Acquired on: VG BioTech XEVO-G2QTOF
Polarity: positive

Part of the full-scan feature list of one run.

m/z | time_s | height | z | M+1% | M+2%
124.089 | 695 | 4.1e2 | - | - | -
679.454 | 695 | 3.4e2 | - | - | -
723.474 | 695 | 3.0e2 | - | - | -
512.813 | 695 | 2.5e2 | - | - | -
788.626 | 695 | 2.2e2 | - | - | -
367.195 | 695 | 2.1e2 | - | - | -
876.689 | 695 | 1.3e2 | 1 | 63 | -
354.411 | 697 | 4.3e2 | - | - | -
104.108 | 697 | 4.0e2 | - | - | -
590.428 | 697 | 3.9e2 | - | - | -
546.393 | 697 | 2.5e2 | - | - | -
590.412 | 698 | 3.2e2 | - | - | -
701.551 | 698 | 2.2e2 | - | - | -
943.622 | 698 | 2.0e2 | - | - | -
719.384 | 698 | 1.6e2 | - | - | -
541.211 | 698 | 1.3e2 | - | - | -
568.468 | 699 | 2.6e2 | - | - | -
524.450 | 699 | 2.1e2 | - | - | -
985.634 | 699 | 1.5e2 | - | - | -
568.490 | 700 | 2.7e2 | - | - | -
367.180 | 700 | 2.6e2 | - | - | -
942.598 | 700 | 2.6e2 | - | - | -
546.375 | 700 | 2.5e2 | - | - | -
246.116 | 700 | 1.5e2 | - | - | -
701.417 | 700 | 2.8e2 | - | - | -
413.172 | 700 | 2.3e2 | - | - | -
129.066 | 700 | 1.7e2 | - | - | -
722.461 | 700 | 1.6e2 | - | - | -
491.278 | 700 | 1.6e2 | - | - | -
88.112 | 700 | 1.4e2 | - | - | -
277.103 | 700 | 1.2e2 | - | - | -
722.525 | 700 | 1.2e2 | - | - | -
367.188 | 701 | 3.0e2 | - | - | -
236.144 | 701 | 1.9e2 | - | - | -
490.807 | 701 | 1.6e2 | - | - | -
788.612 | 701 | 1.6e2 | - | - | -
136.019 | 701 | 1.5e2 | - | - | -
70.063 | 701 | 1.2e2 | - | - | -
254.150 | 701 | 3.0e2 | - | - | -
111.019 | 701 | 2.7e2 | - | - | -
399.182 | 701 | 1.5e2 | - | - | -
419.314 | 702 | 4.2e2 | - | - | -
135.078 | 702 | 3.8e2 | - | - | -
224.163 | 702 | 3.3e2 | - | - | -
189.962 | 702 | 2.5e2 | - | - | -
512.299 | 702 | 1.8e2 | - | - | -
363.150 | 702 | 1.8e2 | - | - | -
279.098 | 702 | 1.8e2 | - | - | -
182.186 | 702 | 1.6e2 | - | - | -
634.448 | 702 | 1.5e2 | - | - | -
363.139 | 702 | 1.2e2 | - | - | -
354.401 | 702 | 3.7e2 | - | - | -
103.956 | 702 | 1.9e2 | - | - | -
565.153 | 702 | 1.7e2 | 1 | 48 | -
415.194 | 702 | 1.6e2 | - | - | -
425.150 | 702 | 1.2e2 | - | - | -
459.305 | 702 | 1.2e2 | - | - | -
242.279 | 703 | 2.7e2 | - | - | -
415.178 | 703 | 1.6e2 | - | - | -
200.165 | 703 | 1.5e2 | - | - | -
153.137 | 705 | 4.4e2 | - | - | -
568.480 | 705 | 2.7e2 | - | - | -
170.095 | 705 | 2.4e2 | - | - | -
284.331 | 705 | 2.0e2 | - | - | -
235.184 | 705 | 1.9e2 | - | - | -
524.458 | 705 | 1.7e2 | - | - | -
354.416 | 705 | 3.6e2 | - | - | -
545.375 | 705 | 2.4e2 | - | - | -
353.198 | 705 | 1.9e2 | - | - | -
383.185 | 705 | 1.8e2 | - | - | -
365.172 | 706 | 3.6e2 | - | - | -
367.178 | 706 | 3.4e2 | - | - | -
337.219 | 706 | 2.6e2 | - | - | -
242.283 | 706 | 1.9e2 | - | - | -
399.188 | 706 | 2.0e2 | - | - | -
236.964 | 707 | 2.4e2 | - | - | -
233.081 | 707 | 2.2e2 | - | - | -
413.180 | 707 | 1.9e2 | - | - | -
198.147 | 707 | 1.8e2 | - | - | -
142.096 | 707 | 1.7e2 | - | - | -
526.217 | 707 | 1.7e2 | - | - | -
273.106 | 707 | 1.7e2 | - | - | -
457.283 | 707 | 4.2e2 | - | - | -
637.422 | 707 | 4.2e2 | 1 | 51 | -
143.127 | 707 | 3.2e2 | - | - | -
275.123 | 707 | 1.7e2 | - | - | -
457.321 | 707 | 1.6e2 | - | - | -
351.192 | 708 | 4.0e2 | - | - | -
809.544 | 708 | 3.8e2 | - | - | -
637.409 | 708 | 3.4e2 | 1 | 63 | -
429.237 | 708 | 2.2e2 | - | - | -
100.076 | 708 | 1.7e2 | - | - | -
121.065 | 708 | 1.6e2 | - | - | -
122.922 | 708 | 1.5e2 | - | - | -
291.140 | 708 | 1.4e2 | - | - | -
130.159 | 709 | 4.6e2 | - | - | -
182.190 | 709 | 2.6e2 | - | - | -
637.390 | 709 | 2.5e2 | - | - | -
88.077 | 709 | 1.5e2 | - | - | -
441.260 | 709 | 1.2e2 | - | - | -
354.421 | 709 | 1.2e2 | - | - | -
365.155 | 709 | 1.8e2 | - | - | -
897.579 | 709 | 1.8e2 | - | - | -
321.133 | 709 | 1.7e2 | - | - | -
509.316 | 709 | 1.6e2 | - | - | -
419.331 | 709 | 1.2e2 | - | - | -
135.080 | 710 | 3.6e2 | - | - | -
231.106 | 710 | 2.2e2 | - | - | -
103.132 | 710 | 1.4e2 | - | - | -
234.961 | 710 | 3.0e2 | - | - | -
189.959 | 710 | 1.4e2 | - | - | -
367.168 | 710 | 1.3e2 | - | - | -
837.512 | 710 | 1.3e2 | - | - | -
234.966 | 711 | 2.9e2 | - | - | -
788.455 | 711 | 2.8e2 | - | - | -
363.149 | 711 | 1.7e2 | - | - | -
200.162 | 711 | 1.4e2 | - | - | -
145.984 | 711 | 1.3e2 | - | - | -
707.380 | 713 | 4.6e2 | - | - | -
815.476 | 713 | 4.4e2 | - | - | -
787.426 | 713 | 3.6e2 | - | - | -
792.564 | 713 | 3.4e2 | 1 | 35 | -
207.157 | 713 | 3.2e2 | - | - | -
121.064 | 713 | 2.0e2 | - | - | -
708.365 | 713 | 1.8e2 | - | - | -
235.177 | 713 | 1.8e2 | - | - | -
748.420 | 713 | 1.6e2 | - | - | -
153.141 | 713 | 4.4e2 | - | - | -
614.486 | 713 | 1.8e2 | - | - | -
677.459 | 714 | 2.5e2 | - | - | -
349.187 | 714 | 2.1e2 | - | - | -
158.153 | 714 | 1.3e2 | - | - | -
200.124 | 715 | 3.9e2 | - | - | -
525.245 | 715 | 2.6e2 | - | - | -
130.124 | 715 | 1.6e2 | - | - | -
365.141 | 715 | 1.3e2 | - | - | -
284.332 | 716 | 2.1e2 | - | - | -
86.081 | 716 | 1.7e2 | - | - | -
103.129 | 716 | 1.4e2 | - | - | -
129.109 | 716 | 1.3e2 | - | - | -
363.158 | 716 | 2.6e2 | - | - | -
187.125 | 716 | 2.0e2 | - | - | -
970.639 | 716 | 2.0e2 | - | - | -
236.143 | 716 | 2.0e2 | - | - | -
504.816 | 716 | 1.9e2 | - | - | -
189.965 | 716 | 1.8e2 | - | - | -
391.282 | 716 | 1.6e2 | - | - | -
721.485 | 716 | 1.3e2 | - | - | -
379.148 | 716 | 1.3e2 | - | - | -
482.285 | 717 | 2.1e2 | - | - | -
139.914 | 717 | 1.5e2 | - | - | -
526.317 | 718 | 4.5e2 | 2 | 55 | -
515.855 | 718 | 2.6e2 | - | - | -
275.125 | 718 | 2.4e2 | - | - | -
516.364 | 718 | 1.5e2 | - | - | -
353.212 | 718 | 2.5e2 | - | - | -
1013.669 | 718 | 2.3e2 | - | - | -
548.328 | 718 | 1.8e2 | 2 | 107 | -
240.159 | 718 | 1.6e2 | - | - | -
275.129 | 718 | 1.6e2 | - | - | -
750.529 | 719 | 3.7e2 | - | - | -
505.309 | 719 | 3.4e2 | - | - | -
381.162 | 719 | 2.2e2 | - | - | -
231.103 | 719 | 2.1e2 | - | - | -
493.839 | 719 | 1.8e2 | 2 | 87 | -
251.190 | 719 | 1.7e2 | - | - | -
136.022 | 719 | 1.6e2 | - | - | -
369.187 | 719 | 1.4e2 | - | - | -
809.521 | 719 | 1.4e2 | - | - | -
351.196 | 719 | 3.9e2 | - | - | -
224.160 | 719 | 3.4e2 | - | - | -
170.096 | 719 | 1.8e2 | - | - | -
182.187 | 719 | 1.5e2 | - | - | -
321.116 | 719 | 1.3e2 | - | - | -
860.666 | 719 | 1.2e2 | - | - | -
224.167 | 721 | 4.2e2 | - | - | -
367.190 | 721 | 3.7e2 | - | - | -
207.161 | 721 | 3.0e2 | - | - | -
927.623 | 721 | 1.9e2 | - | - | -
839.579 | 721 | 1.8e2 | - | - | -
926.590 | 721 | 1.6e2 | - | - | -
970.673 | 721 | 1.5e2 | - | - | -
617.453 | 722 | 3.8e2 | - | - | -
882.636 | 722 | 3.3e2 | - | - | -
187.128 | 722 | 2.7e2 | - | - | -
236.142 | 722 | 2.6e2 | - | - | -
838.558 | 722 | 4.1e2 | - | - | -
750.510 | 722 | 4.0e2 | 1 | 38 | -
772.621 | 722 | 2.0e2 | - | - | -
504.322 | 722 | 2.0e2 | - | - | -
102.090 | 722 | 1.6e2 | - | - | -
838.592 | 723 | 2.8e2 | - | - | -
706.488 | 723 | 2.7e2 | - | - | -
728.582 | 723 | 2.3e2 | - | - | -
102.072 | 723 | 1.9e2 | - | - | -
235.129 | 723 | 1.4e2 | - | - | -
617.429 | 724 | 4.1e2 | - | - | -
573.398 | 724 | 3.1e2 | - | - | -
254.153 | 724 | 3.0e2 | - | - | -
641.535 | 724 | 2.4e2 | - | - | -
925.597 | 724 | 2.3e2 | - | - | -
413.172 | 724 | 1.9e2 | - | - | -
640.548 | 724 | 1.8e2 | - | - | -
596.507 | 724 | 1.8e2 | - | - | -
170.091 | 724 | 1.6e2 | - | - | -
749.499 | 724 | 3.6e2 | - | - | -
482.304 | 724 | 1.3e2 | - | - | -
464.428 | 724 | 1.3e2 | - | - | -
485.361 | 725 | 4.1e2 | - | - | -
565.153 | 725 | 2.5e2 | - | - | -
242.287 | 725 | 2.0e2 | - | - | -
729.590 | 725 | 1.2e2 | - | - | -
685.558 | 725 | 1.2e2 | - | - | -
365.170 | 725 | 3.6e2 | - | - | -
485.372 | 725 | 2.6e2 | - | - | -
441.336 | 725 | 2.6e2 | - | - | -
926.650 | 725 | 2.2e2 | - | - | -
112.083 | 725 | 2.1e2 | - | - | -
182.192 | 725 | 1.6e2 | - | - | -
189.961 | 725 | 1.6e2 | - | - | -
573.438 | 725 | 1.6e2 | - | - | -
284.328 | 725 | 1.4e2 | - | - | -
391.039 | 725 | 1.3e2 | - | - | -
171.152 | 726 | 3.3e2 | - | - | -
331.152 | 726 | 1.6e2 | - | - | -
336.204 | 726 | 1.5e2 | - | - | -
103.955 | 726 | 1.4e2 | - | - | -
529.389 | 726 | 2.7e2 | - | - | -
231.099 | 726 | 2.2e2 | - | - | -
367.176 | 726 | 2.1e2 | - | - | -
367.200 | 726 | 1.9e2 | - | - | -
111.091 | 726 | 1.4e2 | - | - | -
337.214 | 727 | 1.6e2 | - | - | -
466.336 | 728 | 4.1e2 | 1 | 37 | -
112.087 | 728 | 3.3e2 | - | - | -
363.147 | 728 | 2.8e2 | - | - | -
399.194 | 728 | 2.4e2 | - | - | -
236.961 | 729 | 3.3e2 | - | - | -
465.319 | 730 | 3.8e2 | - | - | -
207.157 | 730 | 3.6e2 | - | - | -
347.181 | 730 | 3.2e2 | - | - | -
370.409 | 730 | 1.4e2 | - | - | -
338.352 | 730 | 1.3e2 | - | - | -
111.018 | 730 | 1.2e2 | - | - | -
184.130 | 731 | 3.6e2 | - | - | -
526.221 | 731 | 1.6e2 | - | - | -
379.150 | 731 | 1.3e2 | - | - | -
525.232 | 731 | 4.6e2 | - | - | -
135.079 | 732 | 2.6e2 | - | - | -
100.075 | 732 | 2.0e2 | - | - | -
231.095 | 732 | 1.9e2 | - | - | -
353.215 | 732 | 1.9e2 | - | - | -
121.063 | 732 | 1.6e2 | - | - | -
189.963 | 732 | 1.5e2 | - | - | -
149.019 | 732 | 1.5e2 | - | - | -
789.491 | 732 | 1.4e2 | - | - | -
427.385 | 732 | 2.7e2 | - | - | -
182.191 | 732 | 2.7e2 | - | - | -
191.961 | 732 | 2.5e2 | - | - | -
171.149 | 733 | 4.1e2 | - | - | -
236.968 | 733 | 3.9e2 | - | - | -
234.971 | 733 | 2.7e2 | - | - | -
254.154 | 733 | 2.6e2 | - | - | -
815.521 | 733 | 1.7e2 | 1 | 79 | -
240.157 | 733 | 1.5e2 | - | - | -
235.137 | 733 | 1.3e2 | - | - | -
242.287 | 733 | 1.4e2 | - | - | -
139.915 | 733 | 1.3e2 | - | - | -
231.100 | 734 | 3.0e2 | - | - | -
143.126 | 734 | 2.7e2 | - | - | -
284.326 | 734 | 1.3e2 | - | - | -
170.099 | 734 | 1.9e2 | - | - | -
626.667 | 734 | 1.4e2 | - | - | -
128.110 | 735 | 4.0e2 | - | - | -
200.129 | 736 | 3.1e2 | - | - | -
233.073 | 736 | 1.8e2 | - | - | -
236.141 | 737 | 2.7e2 | - | - | -
116.108 | 737 | 1.7e2 | - | - | -
336.049 | 737 | 1.3e2 | - | - | -
347.186 | 738 | 1.3e2 | - | - | -
365.163 | 739 | 2.6e2 | - | - | -
236.959 | 739 | 2.1e2 | - | - | -
565.145 | 739 | 1.8e2 | - | - | -
353.206 | 739 | 3.4e2 | - | - | -
112.085 | 739 | 3.0e2 | - | - | -
171.146 | 740 | 3.9e2 | - | - | -
349.183 | 740 | 3.7e2 | 1 | 30 | -
143.129 | 740 | 2.7e2 | - | - | -
171.156 | 740 | 2.1e2 | - | - | -
246.120 | 740 | 1.8e2 | - | - | -
207.163 | 740 | 1.7e2 | - | - | -
415.178 | 740 | 1.4e2 | - | - | -
242.280 | 740 | 2.4e2 | - | - | -
111.021 | 740 | 1.7e2 | - | - | -
115.087 | 740 | 1.3e2 | - | - | -
171.149 | 741 | 4.7e2 | - | - | -
365.178 | 741 | 2.6e2 | - | - | -
853.565 | 741 | 1.2e2 | - | - | -
143.121 | 742 | 2.9e2 | - | - | -
146.986 | 742 | 2.5e2 | - | - | -
525.212 | 742 | 3.2e2 | - | - | -
399.200 | 742 | 2.0e2 | - | - | -
189.964 | 742 | 1.8e2 | - | - | -
428.994 | 742 | 1.8e2 | - | - | -
200.166 | 742 | 1.5e2 | - | - | -
136.021 | 742 | 1.5e2 | - | - | -
429.231 | 742 | 1.3e2 | - | - | -
351.191 | 743 | 4.4e2 | - | - | -
349.174 | 743 | 3.6e2 | - | - | -
381.179 | 743 | 1.8e2 | - | - | -
731.141 | 743 | 1.6e2 | - | - | -
275.131 | 743 | 1.3e2 | - | - | -
391.280 | 745 | 1.5e2 | - | - | -
279.098 | 745 | 1.2e2 | - | - | -
170.095 | 746 | 2.7e2 | - | - | -
187.126 | 746 | 1.9e2 | - | - | -
111.017 | 746 | 1.7e2 | - | - | -
355.413 | 746 | 1.5e2 | - | - | -
275.119 | 746 | 1.3e2 | - | - | -
112.089 | 746 | 1.7e2 | - | - | -
251.183 | 747 | 2.0e2 | - | - | -
526.236 | 747 | 1.6e2 | - | - | -
235.183 | 748 | 1.7e2 | - | - | -
142.099 | 748 | 1.5e2 | - | - | -
559.112 | 748 | 3.9e2 | - | - | -
284.335 | 748 | 2.4e2 | - | - | -
151.096 | 748 | 1.6e2 | - | - | -
229.145 | 748 | 1.2e2 | - | - | -
351.189 | 749 | 3.0e2 | - | - | -
182.192 | 749 | 2.5e2 | - | - | -
560.110 | 749 | 2.4e2 | - | - | -
538.158 | 749 | 2.1e2 | - | - | -
565.152 | 749 | 1.9e2 | - | - | -
429.006 | 749 | 1.4e2 | - | - | -
538.180 | 749 | 1.3e2 | - | - | -
354.411 | 749 | 3.8e2 | - | - | -
569.373 | 749 | 2.4e2 | - | - | -
279.097 | 750 | 1.8e2 | - | - | -
184.136 | 751 | 4.1e2 | - | - | -
536.178 | 751 | 3.5e2 | 1 | 57 | -
536.150 | 751 | 2.9e2 | - | - | -
136.018 | 751 | 1.6e2 | - | - | -
236.143 | 751 | 4.6e2 | - | - | -
354.400 | 751 | 2.5e2 | - | - | -
207.161 | 751 | 2.1e2 | - | - | -
187.131 | 751 | 1.3e2 | - | - | -
184.125 | 753 | 2.3e2 | - | - | -
102.091 | 753 | 2.1e2 | - | - | -
124.082 | 753 | 1.8e2 | - | - | -
86.081 | 753 | 1.7e2 | - | - | -
246.118 | 753 | 1.6e2 | - | - | -
103.132 | 753 | 1.6e2 | - | - | -
385.201 | 753 | 1.5e2 | - | - | -
367.176 | 754 | 2.7e2 | - | - | -
100.074 | 754 | 1.2e2 | - | - | -
383.178 | 755 | 1.8e2 | - | - | -
363.167 | 755 | 1.2e2 | - | - | -
143.124 | 755 | 3.0e2 | - | - | -
207.156 | 755 | 2.4e2 | - | - | -
235.181 | 755 | 2.3e2 | - | - | -
558.078 | 755 | 1.8e2 | - | - | -
565.137 | 755 | 1.6e2 | - | - | -
559.103 | 756 | 3.1e2 | - | - | -
399.195 | 756 | 1.9e2 | - | - | -
236.136 | 756 | 1.8e2 | - | - | -
136.022 | 756 | 1.7e2 | - | - | -
86.077 | 756 | 1.6e2 | - | - | -
187.123 | 756 | 1.3e2 | - | - | -
145.983 | 756 | 1.3e2 | - | - | -
103.957 | 756 | 2.2e2 | - | - | -
275.988 | 756 | 1.4e2 | - | - | -
247.108 | 756 | 1.2e2 | - | - | -
349.179 | 757 | 4.0e2 | - | - | -
224.160 | 757 | 3.2e2 | - | - | -
200.128 | 757 | 2.7e2 | - | - | -
170.102 | 757 | 1.9e2 | - | - | -
202.183 | 757 | 1.7e2 | - | - | -
200.164 | 757 | 1.6e2 | - | - | -
229.141 | 757 | 1.3e2 | - | - | -
236.959 | 757 | 4.3e2 | - | - | -
351.187 | 757 | 3.1e2 | - | - | -
429.237 | 757 | 1.8e2 | - | - | -
225.164 | 757 | 1.4e2 | - | - | -
349.165 | 758 | 3.1e2 | - | - | -
353.213 | 758 | 2.0e2 | - | - | -
558.086 | 758 | 1.8e2 | - | - | -
365.157 | 758 | 1.7e2 | - | - | -
413.179 | 758 | 1.3e2 | - | - | -
231.097 | 758 | 2.5e2 | - | - | -
429.006 | 758 | 2.0e2 | - | - | -
111.092 | 759 | 1.9e2 | - | - | -
207.160 | 759 | 2.7e2 | - | - | -
182.187 | 759 | 2.6e2 | - | - | -
103.955 | 759 | 2.1e2 | - | - | -
235.183 | 759 | 1.4e2 | - | - | -
135.079 | 760 | 3.1e2 | - | - | -
200.131 | 760 | 2.2e2 | - | - | -
70.066 | 760 | 1.8e2 | - | - | -
338.342 | 760 | 1.7e2 | - | - | -
60.044 | 760 | 1.3e2 | - | - | -
